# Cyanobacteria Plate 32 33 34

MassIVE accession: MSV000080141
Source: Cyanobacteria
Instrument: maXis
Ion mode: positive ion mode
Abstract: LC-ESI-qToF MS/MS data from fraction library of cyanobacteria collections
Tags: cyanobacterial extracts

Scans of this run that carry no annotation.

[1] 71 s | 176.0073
116.0049|100%;146.0073|82%;137.0014|46%;125.0107|37%;106.9991|27%;97.9940|18%;101.0027|15%;138.0003|13%;118.0005|13%;108.9929|13%;147.0049|11%;126.0132|9%;117.0039|8%;139.0409|7%;107.9961|6%;98.9991|5%;140.0117|5%

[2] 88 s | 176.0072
116.0056|100%;146.0056|58%;107.0001|47%;125.0097|37%;147.0074|11%;97.9942|9%;137.0029|8%;98.9949|7%;126.0108|6%

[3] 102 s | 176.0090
116.0052|100%;146.0057|77%;97.9950|31%;137.0022|27%;125.0108|23%;106.9985|18%;101.0031|16%;138.0012|15%;117.0054|11%;147.0074|8%;108.9919|8%;126.0053|4%

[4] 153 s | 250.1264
250.1260|100%;180.0851|14%;117.0690|10%;248.1079|9%;178.0669|8%;179.0749|8%;139.0463|8%;148.1086|8%;184.0393|7%;152.0532|6%;188.9299|6%;97.0103|6%;134.9788|5%;153.0533|5%;232.1366|5%

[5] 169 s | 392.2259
392.2257|100%;374.2141|25%;178.0683|18%;390.2080|12%;179.0670|12%;143.0840|10%;139.0750|10%;376.2292|10%;97.0099|10%;348.1486|9%;129.0900|8%;170.0706|8%;185.1148|8%;173.0570|8%;263.1312|7%;358.2201|7%;149.0606|7%;375.2160|7%;358.1730|7%;275.0962|7%;135.0816|7%;197.0909|7%

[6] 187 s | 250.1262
250.1269|100%;117.0695|11%;129.0676|11%;135.0802|9%;131.0816|9%;114.0373|7%;152.0529|7%;248.1115|6%;119.0884|6%;149.0565|5%;120.0842|5%;178.0695|5%;148.1107|5%;128.0626|5%;184.0443|5%

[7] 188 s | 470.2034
470.2033|100%;168.0481|37%;140.0529|19%;97.0117|13%;390.2070|10%;372.2003|9%;438.1804|7%;250.1254|7%;159.0104|7%;194.0996|6%;169.0522|6%;166.0672|6%;152.0536|6%;141.0596|6%;156.0469|6%;211.0783|5%;159.1198|5%;178.0685|5%;106.0642|5%;340.1696|5%;204.0822|5%;105.0705|4%

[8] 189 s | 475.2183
168.0480|100%;169.0518|13%;456.2031|9%;440.2104|7%;153.0250|6%;170.0450|5%;198.0583|5%;214.0537|4%;472.2057|4%;422.2024|4%;153.0596|4%;152.0533|4%;125.9991|4%;140.0535|4%;166.0692|3%;156.0457|3%;210.0959|3%;184.0426|3%;208.0781|3%;180.0460|3%;475.2159|3%;457.2079|3%

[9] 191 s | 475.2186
168.0472|100%;169.0507|12%;180.0462|7%;472.2072|6%;456.2038|5%;152.0533|5%;156.0451|5%;440.2072|5%;214.0526|5%;208.0817|4%;194.0632|4%;475.2229|4%;184.0448|4%;140.0531|4%;198.0595|3%;170.0472|3%;138.0366|3%;153.0593|3%;422.1996|3%;181.0510|3%;220.0811|3%;105.0694|3%

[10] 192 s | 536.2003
168.0482|100%;536.1959|55%;169.0506|11%;154.0800|6%;534.3243|5%;214.0523|4%;198.0595|4%;180.0892|4%;107.0551|3%;194.0738|3%;206.0614|3%;206.1041|3%

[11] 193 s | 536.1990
168.0477|100%;536.1953|43%;169.0501|16%;170.0449|9%;406.0941|6%;156.0475|6%;140.0156|5%;107.0861|4%;191.0686|4%;164.0533|4%;184.0400|4%;180.0854|4%;153.0601|4%;153.0282|4%;208.0793|4%;502.2021|4%;196.0335|4%;534.2064|4%;147.0801|3%;359.2308|3%;390.1867|3%;248.0705|3%

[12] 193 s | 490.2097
168.0479|100%;490.2089|20%;169.0501|13%;456.2059|9%;181.0551|6%;488.1977|6%;360.1062|5%;184.0423|5%;125.9979|5%;208.0751|5%;224.0743|4%;194.0622|4%;268.1165|4%;135.0774|4%;152.0541|4%;166.0641|4%;154.0697|4%;359.2137|4%;196.0765|4%;206.0605|3%;145.1001|3%;237.0847|3%

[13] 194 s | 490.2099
168.0479|100%;490.2111|18%;169.0499|11%;170.0424|10%;488.1947|9%;153.0235|7%;309.2005|6%;153.0596|6%;156.0990|5%;470.1798|5%;107.0482|5%;323.1480|5%;166.0662|4%;143.0826|4%;358.1411|4%;196.0431|4%;390.2121|4%;218.0641|4%;360.1996|4%;487.1974|4%;196.0765|4%;440.1986|4%

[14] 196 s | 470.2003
168.0484|100%;470.2024|31%;140.0519|13%;166.0309|11%;153.0599|11%;214.0531|10%;111.0300|9%;170.0698|8%;107.0488|8%;454.1995|8%;125.9993|8%;153.0223|8%;169.0517|8%;213.0929|8%;291.1568|8%;147.0765|7%;199.1085|7%;209.0785|7%;119.0865|7%;184.0474|7%;156.0446|7%;196.0793|6%

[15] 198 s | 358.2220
358.2196|100%;274.1617|14%;203.1009|12%;155.0831|11%;166.0665|10%;140.0527|10%;326.1970|9%;157.1041|9%;117.0700|8%;91.0512|8%;181.1219|7%;181.0972|7%;168.0481|6%;194.1082|6%;135.0784|6%;143.0901|5%;328.2065|5%;165.0717|5%;276.1741|5%;129.0681|5%;152.0522|4%;190.0700|4%

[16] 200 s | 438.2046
438.2107|100%;166.0685|25%;168.0480|19%;376.2455|16%;358.2303|15%;344.2164|14%;178.0686|13%;195.1066|13%;180.0451|12%;140.0531|11%;153.0613|11%;169.0539|11%;227.1452|11%;388.1954|10%;208.0782|10%;424.2129|10%;169.1036|9%;152.0564|9%;163.0763|9%;184.0433|9%;132.0442|9%;422.1984|9%

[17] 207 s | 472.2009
168.0477|100%;470.2006|18%;472.2011|18%;169.0519|13%;152.0540|12%;170.0435|12%;238.0887|10%;208.0792|8%;140.0523|8%;154.0647|7%;184.0442|6%;106.0678|6%;167.0393|5%;440.2050|5%;166.0330|5%;194.0602|5%;196.0483|5%;220.0789|5%;138.0372|5%;182.0598|5%;206.0632|5%;156.0447|4%

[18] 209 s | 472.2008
168.0472|100%;472.1996|55%;470.2031|37%;152.0532|31%;167.0394|14%;180.0471|13%;184.0410|12%;208.0766|12%;420.1678|11%;222.0588|10%;236.0726|10%;452.1970|9%;390.2155|8%;169.0532|8%;166.0345|8%;166.0734|8%;182.0630|7%;181.0550|7%;154.0650|7%;454.1977|7%;372.2021|7%;206.0641|6%

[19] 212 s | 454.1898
168.0482|100%;454.1905|28%;214.0551|14%;184.0430|12%;170.0439|10%;106.0641|9%;169.0509|9%;167.0395|8%;166.0318|8%;236.0718|8%;194.0611|7%;152.0528|7%;261.1373|6%;140.0499|6%;246.0904|6%;186.0376|6%;156.0483|6%;254.0845|5%;436.1872|5%;151.0390|5%;203.1077|5%;376.2268|5%

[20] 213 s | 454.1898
168.0478|100%;454.1893|37%;167.0393|17%;214.0546|14%;184.0428|13%;169.0506|12%;166.0306|11%;197.0460|10%;156.0463|9%;138.0337|9%;224.0751|9%;206.1168|8%;194.0657|8%;140.0513|8%;170.0408|7%;124.0215|7%;222.0891|7%;153.0600|7%;154.0629|7%;106.0643|7%;99.0279|7%;114.0528|7%

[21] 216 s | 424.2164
424.2153|100%;152.0529|48%;276.1059|27%;208.0789|14%;153.0600|14%;294.1178|13%;168.0463|11%;194.0628|11%;182.0616|8%;390.2099|8%;154.0677|8%;372.1993|8%;181.0553|7%;238.0878|7%;180.0473|6%;358.1844|6%;340.1744|6%;220.0789|6%;195.0716|6%;232.0793|4%;169.0552|4%;406.2059|4%

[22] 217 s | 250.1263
250.1259|100%;121.0654|13%;147.1197|9%;148.1098|8%;166.0702|7%;141.0757|7%;157.0990|7%;139.0495|6%;180.0890|5%;168.0499|5%;135.0831|5%;135.0296|5%;128.0617|4%

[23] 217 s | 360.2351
360.2349|100%;281.1715|11%;327.1985|8%;166.0668|8%;328.2044|7%;128.0632|6%;132.0808|6%;121.0705|6%;318.0988|5%;152.0998|5%

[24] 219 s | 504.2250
168.0476|100%;360.1108|25%;504.2252|14%;196.0777|11%;169.0519|9%;242.0837|9%;194.0694|7%;208.0813|7%;153.0216|6%;361.1114|6%;170.0452|6%;156.0667|5%;154.0698|5%;391.1769|4%;502.1955|4%;218.0968|4%;236.0669|4%;153.0588|4%;182.0618|4%;152.0520|3%;456.2015|3%;166.0669|3%

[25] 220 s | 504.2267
168.0477|100%;360.1120|25%;504.2233|11%;169.0512|11%;152.0521|9%;196.0785|8%;242.0854|7%;126.0000|7%;170.0499|6%;314.1062|6%;167.0381|5%;210.0939|5%;184.0434|4%;214.0545|4%;470.2158|4%;196.0475|4%;197.0845|4%;361.1164|3%;263.1664|3%;154.0747|3%;243.0901|3%;206.0621|3%

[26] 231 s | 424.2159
424.2162|100%;390.2114|75%;153.0602|28%;152.0524|24%;168.0465|17%;208.0753|15%;140.0515|13%;246.0929|13%;220.0789|12%;194.1017|12%;184.0470|12%;192.0839|11%;216.0815|11%;294.1166|11%;391.2132|10%;190.0691|10%;276.1071|10%;238.0919|10%;392.2167|10%;422.2048|10%;99.0251|10%;180.0473|10%

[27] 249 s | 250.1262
250.1266|100%;149.0944|15%;151.0542|12%;133.1010|10%;105.0704|10%;129.0698|9%;135.0830|8%;187.1481|8%;207.1362|8%;147.1155|8%;92.0559|8%;149.1319|7%;117.0689|7%;115.0520|7%;97.0620|7%;147.0773|7%;119.0841|6%;231.1362|6%;193.0857|6%;166.0612|6%;248.1073|5%;131.0881|5%

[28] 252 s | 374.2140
374.2153|100%;161.0940|18%;285.1112|11%;295.1923|9%;166.0686|8%;129.0676|8%;169.0990|8%;159.0771|7%;299.0942|7%;145.0998|7%;358.2174|6%;342.1935|6%;137.0418|6%;157.1058|5%;107.0486|5%;162.0975|5%;119.0864|5%;174.1023|5%

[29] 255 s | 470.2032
470.2032|100%;179.0773|85%;178.0672|27%;153.0626|22%;152.0530|22%;340.1037|20%;164.0535|16%;201.0633|16%;324.1742|14%;168.0466|13%;233.1198|12%;436.1923|12%;232.1130|11%;340.1734|11%;180.0806|10%;341.1071|10%;181.0716|10%;260.1140|10%;97.0108|9%;177.0586|9%;234.1370|9%;405.1658|8%

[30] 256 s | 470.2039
470.2038|100%;179.0761|70%;178.0689|26%;153.0600|21%;340.1035|16%;164.0526|14%;152.0528|12%;260.1125|8%;180.0800|8%;232.1156|8%;374.2136|8%;356.2054|8%;342.1880|8%;192.0837|7%;151.0434|7%;324.1791|7%;218.0986|7%;404.1699|6%;436.1983|5%;166.0658|5%;168.0466|5%;150.0382|5%

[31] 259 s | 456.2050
168.0479|100%;456.2070|40%;169.0507|17%;208.0799|12%;359.2218|10%;166.0692|8%;127.0084|8%;170.0425|7%;214.0545|7%;261.1125|6%;166.0317|5%

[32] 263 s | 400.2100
400.2083|100%;203.0916|19%;398.2298|16%;382.1966|13%;319.1516|11%;300.1601|9%;318.1637|9%;166.0679|8%;189.0762|8%;301.1436|7%;204.0944|5%;163.1190|4%;296.1352|4%;224.1235|4%;302.1466|4%;320.1525|4%

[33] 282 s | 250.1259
250.1257|100%;152.0534|11%;195.1376|9%;95.0849|9%;138.0361|9%;154.0666|8%;178.0647|8%;180.0829|8%;184.0410|7%;105.0686|7%;123.1176|6%;235.2134|5%;217.1985|5%;188.9282|5%;106.0639|5%;205.1198|5%

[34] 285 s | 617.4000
331.1859|100%;332.1880|28%;313.1748|13%;309.2030|12%;245.1134|11%;216.1105|10%;116.9925|9%;329.1779|7%;187.0721|6%;310.2080|6%;131.0419|5%;159.0407|5%;273.1411|5%;333.1932|5%;231.0963|5%;314.1838|5%;173.0551|4%;215.1004|4%;145.0255|4%;330.9548|4%

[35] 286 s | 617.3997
331.1859|100%;332.1886|19%;309.2012|13%;187.0707|11%;313.1763|10%;173.0556|10%;245.1139|9%;257.1102|8%;116.9930|7%;231.0943|7%;159.0403|6%;205.0804|6%;121.0620|6%;329.1645|5%;310.2028|5%;145.0236|5%;160.0428|4%;333.1902|4%;314.1821|4%;131.0438|3%;187.0330|3%;201.0891|3%

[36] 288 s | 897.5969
275.1169|100%;257.1069|93%;611.3839|87%;325.1697|83%;343.1793|83%;239.0958|44%;507.2983|40%;612.3865|31%;307.1584|29%;326.1728|19%;439.2366|15%;508.3023|13%;258.1108|12%;276.1203|12%;344.1809|12%;575.3609|11%;613.3877|9%;287.1154|8%;273.1010|7%;361.1898|6%;308.1596|6%;243.0912|6%

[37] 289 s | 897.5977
325.1691|100%;343.1790|93%;275.1167|92%;611.3831|84%;257.1064|81%;239.0949|46%;507.2989|37%;307.1586|33%;612.3862|28%;439.2356|20%;344.1825|18%;326.1727|16%;258.1090|14%;508.3006|13%;276.1205|12%;308.1613|9%;575.3597|8%;361.1913|8%;287.1178|7%;613.3898|7%;269.1079|7%;273.0992|6%

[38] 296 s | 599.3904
310.2068|100%;309.2038|79%;313.1722|44%;235.1327|29%;311.2093|25%;291.1954|16%;149.0969|15%;236.1329|12%;150.0984|8%;292.1977|8%;333.2034|8%;312.2164|7%;314.1802|7%;137.0596|6%;207.0977|6%;332.1900|6%;121.0631|6%;237.1375|5%;208.1019|4%;195.1006|4%;317.2052|4%;315.1549|4%

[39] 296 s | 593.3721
309.2052|100%;235.1308|16%;310.2074|13%;149.0945|8%;207.1003|6%;291.1920|2%;236.1343|2%

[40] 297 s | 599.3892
310.2073|100%;309.2036|100%;207.0990|91%;313.1741|45%;291.1947|36%;311.2089|35%;208.1024|21%;235.1310|14%;314.1782|10%;209.1043|10%;236.1344|8%;149.0926|6%;315.1899|6%;292.1983|6%;316.1921|5%;121.0646|5%;317.2060|5%;150.0970|4%;333.2039|3%;331.1849|3%;329.1396|3%

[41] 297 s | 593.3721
309.2054|100%;207.0999|44%;310.2074|13%;235.1308|8%;149.0924|4%;291.1936|3%;208.1023|3%

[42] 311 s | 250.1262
250.1255|100%;105.0687|14%;166.0703|12%;152.0506|9%;95.0863|9%;118.0681|8%;140.0543|7%;229.0775|7%;217.1947|7%;180.0816|6%;167.1161|6%;155.1081|5%;133.0964|5%;135.0280|5%;215.1802|5%;135.0770|5%;115.0518|5%;161.1310|5%;166.0317|5%

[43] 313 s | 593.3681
309.2033|100%;207.0986|33%;235.1303|18%;310.2073|10%;149.0946|5%;291.1936|4%;121.0638|4%;236.1366|3%;165.0837|2%;208.1060|2%;233.1904|2%;221.1107|2%;277.1422|2%;343.1788|2%

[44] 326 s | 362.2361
360.2358|100%;362.2363|14%;166.0681|6%;140.0531|6%;105.0692|5%;328.2095|4%;152.0520|3%;119.0833|3%;145.0986|3%;117.0715|2%;134.0947|2%;148.1123|2%

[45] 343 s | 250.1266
250.1253|100%;152.0512|22%;166.0702|15%;117.0715|10%;115.0523|10%;169.0685|9%;134.0932|8%;234.0601|8%;149.0459|6%;114.0369|5%

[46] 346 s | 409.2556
409.2570|100%;211.0946|17%;166.0711|14%;181.0900|11%;391.2424|10%;193.0826|7%;292.0976|7%;167.0693|7%;152.0525|6%;125.0217|5%;208.0832|5%;99.0116|5%;190.0698|5%;202.1306|5%;251.1247|5%

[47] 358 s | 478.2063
478.2059|100%;344.2582|18%;366.2385|12%;345.2618|8%;312.2332|6%;174.0858|5%;262.2166|5%;117.0689|4%;398.2188|3%;119.0843|3%;367.2456|3%;230.1923|3%;178.1610|2%

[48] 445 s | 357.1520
355.2833|100%;357.1532|76%;152.0536|73%;105.0683|57%;140.0532|56%;139.0490|52%;153.0570|51%;328.2095|36%;166.0660|31%

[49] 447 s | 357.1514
355.2835|100%;166.0671|33%;152.0523|31%;131.0879|25%;159.1138|21%;328.2046|20%;357.1546|19%;326.1902|17%;279.0825|13%

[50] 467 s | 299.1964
299.1960|100%;220.2137|10%;237.2204|7%;107.0869|7%;109.1010|6%;125.0957|6%;238.2234|5%;177.1660|5%;253.2577|4%;115.0749|3%;121.1006|3%;283.2710|3%

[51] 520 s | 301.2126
301.2117|100%;258.2517|24%;257.2459|9%;276.2617|7%;240.2405|6%;259.2539|5%;241.2427|2%;277.2646|2%;231.1386|2%;276.3031|2%;109.1003|1%;103.0748|1%;154.9013|1%;222.2275|1%;275.2561|1%

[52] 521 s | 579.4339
301.2118|100%;579.4337|58%;302.2141|20%;168.0489|12%;166.0690|10%;250.1261|7%;180.0822|6%

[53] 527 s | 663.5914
335.2924|100%;351.2894|60%;352.2899|28%;336.2952|27%;168.0473|13%;208.0853|7%;224.1113|7%;152.0480|6%;625.4769|5%;337.3045|5%;117.0712|4%

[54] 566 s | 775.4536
775.4524|100%;366.2469|12%;384.1952|9%;432.1982|9%;400.2240|8%;368.2017|7%;358.2143|7%;238.0906|6%;310.1060|6%;166.0701|5%;247.0811|5%;336.2344|5%

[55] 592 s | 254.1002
172.0977|100%;173.0970|21%;254.1001|21%;194.0773|14%;186.1133|9%;101.0645|8%;184.0422|8%;154.0687|8%;152.0513|8%;252.1207|6%

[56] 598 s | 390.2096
149.0231|100%;167.0328|15%;150.0244|12%;390.2060|10%;278.1164|5%;153.0567|5%;166.0682|5%;179.0788|5%;119.0855|4%;167.0785|4%;358.1904|4%;121.0291|3%;374.2163|3%;279.1570|3%;111.0454|3%

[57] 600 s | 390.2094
149.0235|100%;167.0350|14%;150.0272|10%;390.2066|6%;166.0719|4%;181.0891|4%;152.0544|4%;135.0778|4%;134.0977|4%;121.0288|3%;250.1231|3%;374.2150|3%;168.0431|3%;141.0590|2%;184.8964|2%

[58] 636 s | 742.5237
272.1254|100%;384.2119|14%;742.5172|14%;354.1981|13%;168.0460|12%;273.1298|12%;220.0816|10%;370.1980|10%;191.0988|9%;166.0690|9%;329.1919|9%;385.2220|9%;697.5252|8%;378.2073|8%;696.5168|7%;224.1144|7%;416.2371|6%;219.1053|6%;242.1118|6%;167.0734|5%

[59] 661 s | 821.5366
821.5356|100%;169.0550|11%;166.0678|11%;250.1251|9%;280.1329|6%;264.1032|6%;210.0951|3%;224.1167|3%

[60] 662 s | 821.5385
821.5377|100%;168.0456|7%;169.0561|5%;166.0695|5%;195.1137|4%;296.1314|4%;138.0311|3%;194.1030|3%

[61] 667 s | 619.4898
235.1310|100%;291.1921|19%;475.4109|18%;166.0662|12%;194.1253|11%;292.1989|11%;168.0471|10%;207.1035|9%;304.2725|9%;236.1337|9%;619.4936|9%;121.0639|8%;149.0889|8%;617.5125|8%;574.4838|7%;249.1445|7%;393.9670|6%;472.3182|6%;250.1518|5%;275.1956|5%;573.4858|5%;180.0829|4%

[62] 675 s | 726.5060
685.4340|100%;686.4389|59%;726.4996|18%;687.4396|15%;434.2053|8%;168.0480|8%;390.2097|8%;224.1077|8%;166.0674|7%;723.5211|5%;704.4318|5%

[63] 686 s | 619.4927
235.1314|100%;291.1931|16%;236.1340|15%;207.0987|13%;619.4869|13%;293.2090|12%;292.2006|5%;149.0948|4%;208.1035|4%;304.2729|3%;309.2068|3%;475.4116|3%;573.4914|3%;221.1122|2%;310.2080|2%;476.4134|2%

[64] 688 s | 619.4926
235.1314|100%;207.0995|44%;291.1916|29%;236.1347|21%;619.4954|18%;293.2099|11%;304.2722|11%;208.1010|10%;305.2731|7%;475.4141|7%;292.1977|6%;194.1260|6%;275.1955|5%;573.4904|5%;170.0643|4%;309.2081|4%;447.3804|4%;209.1090|4%;331.1869|3%;121.0581|3%;376.2300|3%;179.0643|3%

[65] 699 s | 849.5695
849.5701|100%;168.0480|7%;186.0611|4%
